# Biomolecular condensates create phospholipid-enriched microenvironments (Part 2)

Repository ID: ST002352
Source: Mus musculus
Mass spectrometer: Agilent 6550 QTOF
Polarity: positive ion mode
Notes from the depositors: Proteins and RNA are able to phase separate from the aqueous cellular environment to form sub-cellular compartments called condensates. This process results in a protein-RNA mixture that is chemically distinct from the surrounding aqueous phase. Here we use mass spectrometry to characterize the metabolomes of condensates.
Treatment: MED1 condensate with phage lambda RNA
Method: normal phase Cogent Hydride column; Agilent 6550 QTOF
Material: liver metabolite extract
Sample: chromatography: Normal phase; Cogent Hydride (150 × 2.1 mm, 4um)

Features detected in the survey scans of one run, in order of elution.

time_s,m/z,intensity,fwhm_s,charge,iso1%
1433,436.0,2.4e4,232,-,-
1435,306.1,1.5e4,108,-,-
1435,215.0,1.5e4,117,-,-
1436,372.0,1.7e4,153,-,-
1437,367.2,1.6e4,133,-,-
1437,229.0,1.1e4,82,-,-
1438,330.1,3.4e4,66,-,-
1439,241.0,1.1e4,78,-,-
1441,321.1,3.6e4,198,-,-
1441,225.1,1.1e4,96,-,-
1446,250.0,2.9e4,138,-,-
1446,383.3,1.1e4,72,-,-
1448,280.0,2.5e4,206,-,-
1449,461.4,9.7e3,12,-,-
1451,357.0,2.3e4,214,-,-
1453,262.0,1.4e4,143,-,-
1456,279.0,1.4e4,106,-,-
1457,241.0,1.1e4,22,-,-
1459,383.3,1.0e4,22,-,-
1467,317.1,1.3e4,9,-,-
1468,222.1,1.9e4,316,-,-
1485,310.1,1.9e4,178,-,-
1495,119.1,1.1e4,14,-,-
1500,111.1,2.1e4,166,-,-
1509,340.0,1.2e4,6,-,-
1514,247.1,2.5e4,136,-,-
1514,296.1,2.2e4,124,-,-
1531,177.1,1.2e4,7,-,-
1532,367.2,1.2e4,9,-,-
1538,367.2,1.2e4,47,-,-
1553,119.1,1.1e4,13,-,-
1559,331.1,1.1e4,30,-,-
1577,163.1,1.1e4,28,-,-
1578,173.1,8.5e3,23,-,-
1579,225.1,7.6e3,13,-,-
1580,149.0,5.8e3,14,-,-
1582,133.1,7.2e3,17,-,-
1583,239.1,6.5e3,13,-,-
1585,638.1,5.1e3,9,-,-
1587,81.0,5.5e3,8,-,-
